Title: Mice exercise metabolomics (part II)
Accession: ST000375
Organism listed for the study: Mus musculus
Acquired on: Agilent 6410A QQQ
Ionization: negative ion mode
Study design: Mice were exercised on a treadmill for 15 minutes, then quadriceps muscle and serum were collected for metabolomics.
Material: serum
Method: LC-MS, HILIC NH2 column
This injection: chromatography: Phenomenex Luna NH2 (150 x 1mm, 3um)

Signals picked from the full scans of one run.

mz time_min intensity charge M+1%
255.238 16.58 4.9e3 - -
297.827 16.58 2.5e3 - -
249.041 16.70 2.5e3 - -
154.953 16.75 6.4e3 - -
361.079 16.78 3.5e4 - -
360.078 16.78 4.5e3 - -
346.062 16.80 7.9e3 - -
194.911 16.85 2.5e3 - -
162.844 16.86 2.8e3 - -
258.926 16.88 4.5e3 - -
165.023 16.88 3.3e3 - -
121.034 16.88 3.1e3 - -
257.824 16.88 3.0e3 - -
195.814 16.88 2.4e3 - -
287.916 16.91 2.9e3 - -
160.845 16.91 2.4e3 - -
175.049 16.93 1.1e4 - -
207.074 17.01 6.7e3 - -
255.827 17.03 2.9e3 - -
209.938 17.11 3.0e3 - -
312.913 17.13 3.1e3 - -
310.907 17.15 2.7e3 - -
197.812 17.21 3.3e3 - -
487.287 17.26 3.0e3 - -
257.823 17.28 3.2e3 - -
119.035 17.28 2.7e3 - -
160.846 17.35 2.6e3 - -
292.894 17.40 3.5e3 - -
310.910 17.43 2.9e3 - -
286.916 17.45 1.8e4 - -
249.043 17.45 2.8e3 - -
234.927 17.46 4.4e3 - -
248.980 17.51 2.4e3 - -
134.897 17.60 6.0e3 - -
194.908 17.61 8.7e3 - -
248.975 17.61 2.5e3 - -
362.058 17.66 5.6e3 - -
362.053 17.68 5.0e3 1 23
162.843 17.75 2.3e3 - -
232.929 17.80 2.6e4 - -
364.893 17.83 4.2e3 - -
287.915 17.85 3.1e3 - -
136.941 17.85 2.9e3 - -
247.044 17.88 5.4e3 - -
234.926 18.03 4.1e3 - -
249.041 18.03 2.4e3 - -
258.924 18.05 5.1e3 - -
255.828 18.08 2.7e3 - -
503.280 18.10 2.3e3 - -
232.928 18.13 2.8e4 - -
233.928 18.15 4.6e3 - -
208.938 18.30 2.2e4 - -
312.911 18.30 3.5e3 - -
288.914 18.31 9.5e3 - -
310.905 18.31 3.5e3 - -
195.813 18.31 2.5e3 - -
366.891 18.31 2.3e3 - -
210.936 18.43 1.0e4 - -
255.828 18.45 2.6e3 - -
257.825 18.46 2.6e3 - -
172.962 18.48 1.6e4 - -
175.047 18.48 1.1e4 1 18
207.073 18.48 6.5e3 1 18
154.951 18.50 8.0e3 - -
297.826 18.50 2.3e3 - -
247.045 18.53 5.5e3 - -
255.236 18.55 4.1e3 - -
257.821 18.56 2.5e3 - -
191.022 18.60 6.1e4 1 8
742.071 18.61 6.6e3 1 27
255.240 18.66 4.2e3 - -
295.000 18.66 3.4e3 - -
160.848 18.66 2.3e3 - -
417.100 18.70 5.2e3 1 14
301.020 18.71 1.3e4 - -
378.997 18.71 1.3e4 1 13
116.032 18.71 8.3e3 - -
377.998 18.71 4.2e3 - -
300.024 18.71 3.2e3 - -
372.974 18.71 2.9e3 - -
175.050 18.73 1.0e4 - -
154.954 18.73 8.6e3 - -
312.915 18.75 3.4e3 - -
286.918 18.80 1.5e4 - -
209.939 18.81 2.5e3 - -
287.918 18.85 2.6e3 - -
255.826 18.88 2.6e3 - -
255.236 18.90 4.5e3 1 21
247.044 18.91 5.3e3 - -
286.916 18.93 1.7e4 - -
258.924 18.93 5.5e3 - -
249.041 18.93 2.3e3 - -
172.963 19.00 1.6e4 - -
207.074 19.00 6.4e3 - -
136.942 19.00 2.8e3 - -
154.956 19.01 8.0e3 - -
257.825 19.01 2.5e3 - -
258.930 19.03 5.4e3 - -
292.900 19.03 3.4e3 - -
208.942 19.05 2.1e4 - -
